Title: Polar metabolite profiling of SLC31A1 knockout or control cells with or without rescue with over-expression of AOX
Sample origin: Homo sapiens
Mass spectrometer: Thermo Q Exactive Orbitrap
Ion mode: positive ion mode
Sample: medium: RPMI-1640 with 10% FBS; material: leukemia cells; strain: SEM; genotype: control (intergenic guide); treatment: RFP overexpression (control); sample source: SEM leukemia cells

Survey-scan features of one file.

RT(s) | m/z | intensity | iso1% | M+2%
418 | 293.086 | 9.6e4 | - | -
418 | 158.045 | 8.9e4 | - | -
418 | 462.091 | 8.7e4 | - | -
418 | 653.101 | 8.6e4 | - | -
418 | 287.075 | 7.9e4 | - | -
418 | 311.037 | 7.9e4 | - | -
418 | 344.096 | 7.8e4 | - | -
418 | 357.044 | 7.6e4 | - | -
418 | 127.050 | 6.9e4 | - | -
418 | 341.048 | 6.8e4 | - | -
418 | 240.086 | 6.8e4 | - | -
418 | 424.107 | 6.7e4 | - | -
418 | 159.186 | 6.7e4 | - | -
418 | 339.068 | 6.6e4 | - | -
418 | 355.063 | 6.6e4 | - | -
418 | 340.122 | 6.5e4 | - | -
418 | 248.076 | 6.4e4 | - | -
418 | 429.063 | 6.2e4 | - | -
418 | 307.065 | 6.0e4 | - | -
418 | 213.087 | 5.9e4 | - | -
418 | 214.032 | 5.7e4 | - | -
418 | 305.097 | 5.3e4 | - | -
418 | 417.101 | 5.1e4 | - | -
418 | 392.089 | 5.1e4 | - | -
418 | 332.097 | 5.1e4 | - | -
418 | 296.097 | 5.1e4 | - | -
418 | 228.098 | 5.0e4 | - | -
418 | 255.050 | 4.8e4 | - | -
418 | 325.063 | 4.8e4 | - | -
418 | 371.314 | 4.7e4 | - | -
418 | 132.095 | 4.7e4 | - | -
418 | 177.088 | 4.6e4 | - | -
418 | 457.303 | 4.5e4 | - | -
418 | 195.076 | 4.4e4 | - | -
418 | 277.102 | 4.3e4 | - | -
418 | 317.049 | 4.1e4 | - | -
418 | 80.049 | 4.0e4 | - | -
418 | 374.107 | 4.0e4 | - | -
420 | 160.133 | 3.5e5 | - | -
420 | 306.081 | 2.5e5 | - | -
420 | 130.123 | 1.4e5 | - | -
420 | 329.047 | 1.3e5 | - | -
420 | 417.064 | 1.1e5 | - | -
420 | 480.114 | 1.1e5 | - | -
420 | 440.942 | 8.9e4 | - | -
420 | 116.057 | 7.7e4 | - | -
420 | 419.081 | 7.2e4 | - | -
420 | 408.148 | 6.3e4 | - | -
420 | 136.039 | 6.2e4 | - | -
420 | 413.140 | 5.9e4 | - | -
420 | 443.079 | 5.9e4 | - | -
420 | 447.053 | 5.4e4 | - | -
420 | 121.040 | 4.7e4 | - | -
420 | 304.149 | 4.5e4 | - | -
420 | 494.150 | 3.6e4 | - | -
421 | 322.076 | 3.8e5 | 15 | -
421 | 463.088 | 3.5e5 | - | -
421 | 154.050 | 1.7e5 | - | -
421 | 387.102 | 1.6e5 | - | -
421 | 217.118 | 1.3e5 | - | -
421 | 380.154 | 1.2e5 | - | -
421 | 420.149 | 1.2e5 | - | -
421 | 116.079 | 1.0e5 | - | -
421 | 304.102 | 9.0e4 | - | -
421 | 299.075 | 8.4e4 | - | -
421 | 432.148 | 7.9e4 | - | -
421 | 506.149 | 7.2e4 | - | -
421 | 457.058 | 6.9e4 | - | -
421 | 371.058 | 5.4e4 | - | -
421 | 246.097 | 5.3e4 | - | -
421 | 424.144 | 4.9e4 | - | -
421 | 361.123 | 4.6e4 | - | -
421 | 198.076 | 4.1e4 | - | -
423 | 170.129 | 3.1e5 | - | -
423 | 390.119 | 1.9e5 | - | -
423 | 442.098 | 1.8e5 | - | -
423 | 461.358 | 1.2e5 | - | -
423 | 487.107 | 1.0e5 | - | -
423 | 158.092 | 1.0e5 | - | -
423 | 404.117 | 9.9e4 | - | -
423 | 178.134 | 7.8e4 | - | -
423 | 162.009 | 7.6e4 | - | -
423 | 441.102 | 7.0e4 | - | -
423 | 444.378 | 6.7e4 | - | -
423 | 721.501 | 5.8e4 | - | -
424 | 117.068 | 3.6e5 | - | -
424 | 485.070 | 1.8e5 | - | -
424 | 424.088 | 8.5e4 | - | -
424 | 163.111 | 8.3e4 | - | -
424 | 478.154 | 7.3e4 | - | -
424 | 138.091 | 6.7e4 | - | -
424 | 334.112 | 5.1e4 | - | -
424 | 380.166 | 3.7e4 | - | -
424 | 115.050 | 3.6e4 | - | -
426 | 157.097 | 3.5e5 | - | -
426 | 648.191 | 1.6e5 | - | -
426 | 490.155 | 1.3e5 | - | -
426 | 386.168 | 1.1e5 | - | -
426 | 121.087 | 8.5e4 | - | -
426 | 271.062 | 8.3e4 | - | -
426 | 578.150 | 7.9e4 | - | -
426 | 358.084 | 5.8e4 | - | -
427 | 219.019 | 1.0e5 | - | -
427 | 367.062 | 7.4e4 | - | -
427 | 244.094 | 7.1e4 | - | -
427 | 176.139 | 5.8e4 | - | -
427 | 349.038 | 5.6e4 | - | -
427 | 445.077 | 5.5e4 | - | -
427 | 481.116 | 4.0e4 | - | -
429 | 71.068 | 1.3e5 | - | -
429 | 155.034 | 1.3e5 | - | -
429 | 149.044 | 8.7e4 | - | -
429 | 103.039 | 8.2e4 | - | -
429 | 85.028 | 7.7e4 | - | -
429 | 97.028 | 6.4e4 | - | -
429 | 464.091 | 6.4e4 | - | -
429 | 577.093 | 6.3e4 | - | -
429 | 96.044 | 6.2e4 | - | -
429 | 388.034 | 5.2e4 | - | -
430 | 279.071 | 3.5e5 | - | -
430 | 116.065 | 3.0e5 | - | -
430 | 183.029 | 2.6e5 | - | -
430 | 141.018 | 2.3e5 | - | -
430 | 289.072 | 2.1e5 | - | -
430 | 116.078 | 1.8e5 | - | -
430 | 515.120 | 1.4e5 | - | -
430 | 462.160 | 1.2e5 | - | -
430 | 116.084 | 8.2e4 | - | -
430 | 532.134 | 6.6e4 | - | -
430 | 235.100 | 6.2e4 | - | -
430 | 452.120 | 5.5e4 | - | -
430 | 176.128 | 4.7e4 | - | -
430 | 630.044 | 4.0e4 | - | -
430 | 127.061 | 3.4e4 | - | -
432 | 347.096 | 3.9e5 | - | -
432 | 533.131 | 2.3e5 | - | -
432 | 173.044 | 1.4e5 | - | -
432 | 113.023 | 1.3e5 | - | -
432 | 399.068 | 1.2e5 | - | -
432 | 499.067 | 1.0e5 | - | -
432 | 179.034 | 9.9e4 | - | -
432 | 554.113 | 9.9e4 | - | -
432 | 383.136 | 7.2e4 | - | -
432 | 394.169 | 6.9e4 | - | -
432 | 276.090 | 5.6e4 | - | -
432 | 191.034 | 5.5e4 | - | -
432 | 290.269 | 5.3e4 | - | -
432 | 140.126 | 4.7e4 | - | -
432 | 141.139 | 4.6e4 | - | -
432 | 159.076 | 4.4e4 | - | -
433 | 261.060 | 3.6e5 | - | -
433 | 241.154 | 3.3e5 | - | -
433 | 209.044 | 2.9e5 | 22 | -
433 | 263.088 | 2.0e5 | - | -
433 | 301.031 | 1.7e5 | - | -
433 | 118.065 | 1.4e5 | - | -
433 | 181.050 | 9.8e4 | - | -
433 | 366.052 | 8.8e4 | - | -
433 | 199.060 | 6.7e4 | - | -
433 | 263.186 | 6.3e4 | - | -
433 | 126.055 | 6.1e4 | - | -
433 | 452.135 | 6.1e4 | - | -
433 | 87.044 | 5.7e4 | - | -
433 | 192.116 | 5.6e4 | - | -
433 | 95.060 | 5.5e4 | - | -
433 | 182.089 | 5.4e4 | - | -
433 | 175.090 | 5.0e4 | - | -
433 | 198.149 | 4.8e4 | - | -
433 | 75.055 | 4.6e4 | - | -
435 | 367.048 | 3.2e5 | - | -
435 | 130.159 | 2.4e5 | - | -
435 | 377.087 | 1.5e5 | - | -
435 | 129.092 | 1.2e5 | - | -
435 | 714.200 | 8.5e4 | - | -
435 | 703.005 | 7.0e4 | - | -
435 | 307.040 | 6.5e4 | - | -
435 | 137.060 | 6.2e4 | - | -
435 | 571.085 | 5.9e4 | - | -
435 | 191.111 | 5.7e4 | - | -
435 | 320.066 | 5.3e4 | - | -
435 | 496.147 | 4.9e4 | - | -
435 | 207.124 | 4.6e4 | - | -
435 | 237.169 | 4.4e4 | - | -
435 | 144.102 | 3.6e4 | - | -
436 | 308.133 | 3.9e5 | 14 | -
436 | 286.062 | 2.1e5 | - | -
436 | 453.173 | 1.0e5 | - | -
436 | 226.128 | 9.3e4 | - | -
436 | 724.227 | 7.7e4 | - | -
436 | 215.111 | 6.6e4 | - | -
436 | 166.050 | 5.8e4 | - | -
436 | 91.054 | 5.7e4 | - | -
436 | 121.065 | 5.3e4 | - | -
436 | 566.190 | 3.9e4 | - | -
438 | 119.049 | 3.8e5 | - | -
438 | 124.087 | 3.3e5 | - | -
438 | 147.044 | 3.3e5 | - | -
438 | 173.081 | 2.1e5 | - | -
438 | 144.096 | 2.0e5 | - | -
438 | 189.123 | 1.9e5 | - | -
438 | 389.030 | 1.4e5 | - | -
438 | 233.135 | 1.3e5 | - | -
438 | 166.097 | 9.1e4 | - | -
438 | 150.076 | 8.3e4 | - | -
438 | 547.128 | 7.7e4 | - | -
438 | 467.007 | 7.7e4 | - | -
438 | 229.199 | 6.8e4 | - | -
438 | 198.048 | 6.3e4 | - | -
438 | 398.074 | 5.2e4 | - | -
438 | 228.232 | 5.0e4 | - | -
438 | 294.054 | 5.0e4 | - | -
438 | 103.058 | 4.7e4 | - | -
438 | 680.473 | 4.5e4 | - | -
439 | 171.076 | 2.3e5 | - | -
439 | 256.093 | 2.3e5 | - | -
439 | 318.117 | 7.5e4 | - | -
439 | 389.120 | 6.6e4 | - | -
439 | 85.028 | 6.1e4 | - | -
439 | 129.064 | 5.7e4 | - | -
439 | 227.183 | 5.2e4 | - | -
439 | 343.005 | 4.4e4 | - | -
439 | 257.027 | 4.1e4 | - | -
439 | 115.050 | 3.4e4 | - | -
441 | 399.144 | 1.0e5 | - | -
441 | 223.108 | 5.3e4 | - | -
441 | 457.303 | 4.6e4 | - | -
442 | 128.071 | 3.2e5 | - | -
442 | 786.157 | 1.7e5 | 33 | -
442 | 194.113 | 6.4e4 | - | -
442 | 153.066 | 6.2e4 | - | -
442 | 198.076 | 3.9e4 | - | -
442 | 371.314 | 3.6e4 | - | -
444 | 187.071 | 1.1e5 | - | -
444 | 234.077 | 1.0e5 | - | -
445 | 177.160 | 8.3e4 | - | -
447 | 229.154 | 9.3e4 | - | -
447 | 179.064 | 4.5e4 | - | -
447 | 262.064 | 3.9e4 | - | -
447 | 114.055 | 3.4e4 | - | -
448 | 286.054 | 8.1e4 | - | -
448 | 138.076 | 6.8e4 | - | -
448 | 137.071 | 4.7e4 | - | -
448 | 201.051 | 4.6e4 | - | -
448 | 311.179 | 3.7e4 | - | -
448 | 193.159 | 3.5e4 | - | -
450 | 253.111 | 9.4e4 | - | -
450 | 597.969 | 4.2e4 | - | -
450 | 214.180 | 4.0e4 | - | -
450 | 333.128 | 3.9e4 | - | -
450 | 396.111 | 2.9e4 | - | -
451 | 89.034 | 1.0e5 | - | -
451 | 188.128 | 5.2e4 | - | -
451 | 75.100 | 4.7e4 | - | -
451 | 116.104 | 4.6e4 | - | -
451 | 79.029 | 4.0e4 | - | -
451 | 158.165 | 3.7e4 | - | -
453 | 194.118 | 1.6e5 | - | -
453 | 253.104 | 1.4e5 | - | -
453 | 281.106 | 6.1e4 | - | -
453 | 142.086 | 3.8e4 | - | -
453 | 169.050 | 3.3e4 | - | -
454 | 327.102 | 6.1e4 | - | -
454 | 161.092 | 5.7e4 | - | -
454 | 487.106 | 3.5e4 | - | -
454 | 117.018 | 3.4e4 | - | -
456 | 246.001 | 9.0e4 | - | -
456 | 187.180 | 3.5e4 | - | -
457 | 164.067 | 1.3e5 | - | -
457 | 123.040 | 9.7e4 | - | -
457 | 369.039 | 4.9e4 | - | -
457 | 247.057 | 3.9e4 | - | -
457 | 143.118 | 3.8e4 | - | -
457 | 212.165 | 3.4e4 | - | -
459 | 469.094 | 8.6e4 | - | -
459 | 230.113 | 8.4e4 | - | -
459 | 271.044 | 3.4e4 | - | -
460 | 274.103 | 3.0e5 | 12 | -
460 | 447.112 | 1.8e5 | 22 | -
460 | 277.089 | 1.5e5 | - | -
460 | 369.078 | 1.0e5 | - | -
460 | 144.102 | 9.1e4 | - | -
460 | 236.014 | 8.4e4 | - | -
460 | 327.079 | 4.6e4 | - | -
460 | 140.126 | 4.6e4 | - | -
460 | 72.044 | 3.4e4 | - | -
460 | 200.165 | 3.3e4 | - | -
460 | 430.090 | 3.3e4 | - | -
460 | 276.090 | 3.0e4 | - | -
462 | 385.073 | 1.6e5 | - | -
462 | 205.191 | 1.4e5 | - | -
462 | 229.082 | 7.8e4 | - | -
462 | 335.058 | 6.7e4 | - | -
463 | 329.060 | 9.4e4 | - | -
463 | 382.114 | 4.2e4 | - | -
463 | 380.153 | 3.6e4 | - | -
463 | 188.128 | 3.5e4 | - | -
463 | 276.077 | 3.2e4 | - | -
465 | 443.078 | 1.0e5 | - | -
465 | 246.097 | 1.0e5 | - | -
465 | 212.055 | 6.8e4 | - | -
465 | 351.042 | 6.1e4 | - | -
465 | 421.096 | 5.5e4 | - | -
465 | 435.092 | 4.6e4 | - | -
465 | 227.183 | 4.5e4 | - | -
465 | 237.170 | 4.3e4 | - | -
465 | 438.122 | 4.2e4 | - | -
465 | 404.088 | 4.1e4 | - | -
465 | 348.128 | 4.0e4 | - | -
465 | 198.149 | 3.7e4 | - | -
465 | 360.091 | 3.6e4 | - | -
466 | 173.092 | 3.5e5 | - | -
466 | 162.076 | 2.3e5 | - | -
466 | 413.068 | 1.1e5 | - | -
466 | 217.071 | 1.1e5 | - | -
466 | 250.988 | 8.3e4 | - | -
466 | 256.045 | 8.1e4 | - | -
466 | 343.063 | 6.4e4 | - | -
466 | 494.150 | 4.8e4 | - | -
466 | 459.073 | 4.1e4 | - | -
466 | 457.058 | 4.0e4 | - | -
466 | 153.091 | 3.9e4 | - | -
466 | 205.082 | 3.8e4 | - | -
468 | 391.086 | 3.4e5 | 19 | -
468 | 457.075 | 5.9e4 | - | -
468 | 510.145 | 4.2e4 | - | -
468 | 498.145 | 3.8e4 | - | -
469 | 317.047 | 5.6e4 | - | -
469 | 416.087 | 4.4e4 | - | -
471 | 244.129 | 1.0e5 | - | -
471 | 384.112 | 8.2e4 | - | -
471 | 403.097 | 6.4e4 | - | -
471 | 152.071 | 5.4e4 | - | -
472 | 359.038 | 3.2e5 | - | -
472 | 213.123 | 1.3e5 | - | -
472 | 358.042 | 1.0e5 | - | -
472 | 352.123 | 7.5e4 | - | -
472 | 209.003 | 7.1e4 | - | -
472 | 316.101 | 6.2e4 | - | -
472 | 79.029 | 4.0e4 | - | -
472 | 105.074 | 3.7e4 | - | -
472 | 258.097 | 3.6e4 | - | -
474 | 385.127 | 2.9e5 | - | -
474 | 354.082 | 2.4e5 | - | -
474 | 394.105 | 8.1e4 | - | -
474 | 374.997 | 7.6e4 | - | -
474 | 121.040 | 6.8e4 | - | -
474 | 372.091 | 5.3e4 | - | -
475 | 149.027 | 3.2e5 | - | -
475 | 155.045 | 2.8e5 | - | -
475 | 216.050 | 1.3e5 | - | -
475 | 370.042 | 1.2e5 | - | -
475 | 178.123 | 1.1e5 | - | -
475 | 356.098 | 1.0e5 | - | -
475 | 330.047 | 1.0e5 | - | -
475 | 361.053 | 8.8e4 | - | -
475 | 370.133 | 8.6e4 | - | -
475 | 306.129 | 5.1e4 | - | -
477 | 221.066 | 3.5e5 | - | -
477 | 276.071 | 3.1e5 | - | -
477 | 331.043 | 3.1e5 | - | -
477 | 247.129 | 2.4e5 | - | -
477 | 362.107 | 1.5e5 | - | -
477 | 151.029 | 1.2e5 | - | -
477 | 196.061 | 1.1e5 | - | -
477 | 264.107 | 8.7e4 | - | -
477 | 500.105 | 8.7e4 | - | -
477 | 154.044 | 8.6e4 | - | -
477 | 347.003 | 8.6e4 | - | -
477 | 384.091 | 7.7e4 | - | -
477 | 270.118 | 6.9e4 | - | -
477 | 74.023 | 6.1e4 | - | -
477 | 188.055 | 5.3e4 | - | -
478 | 203.103 | 2.3e5 | - | -
478 | 329.086 | 1.5e5 | - | -
478 | 325.092 | 1.3e5 | - | -
478 | 305.001 | 1.2e5 | - | -
478 | 348.100 | 6.6e4 | - | -
478 | 400.124 | 6.1e4 | - | -
480 | 297.097 | 3.6e5 | - | -
480 | 810.128 | 3.3e5 | 29 | -
480 | 106.086 | 2.7e5 | - | -
480 | 160.024 | 2.4e5 | - | -
480 | 328.103 | 2.2e5 | - | -
480 | 178.035 | 2.0e5 | - | -
480 | 302.052 | 1.9e5 | - | -
480 | 194.085 | 1.3e5 | - | -
480 | 332.063 | 1.1e5 | - | -
480 | 281.067 | 9.8e4 | - | -
480 | 471.112 | 9.4e4 | - | -
480 | 502.121 | 7.6e4 | - | -
480 | 140.071 | 6.5e4 | - | -
480 | 230.186 | 6.4e4 | - | -
480 | 300.994 | 6.3e4 | - | -
480 | 346.112 | 5.7e4 | - | -
481 | 173.021 | 3.5e5 | - | -
481 | 472.109 | 3.0e5 | - | -
481 | 319.022 | 1.4e5 | - | -
481 | 603.071 | 1.0e5 | - | -
481 | 290.123 | 9.2e4 | - | -
481 | 192.041 | 9.1e4 | - | -
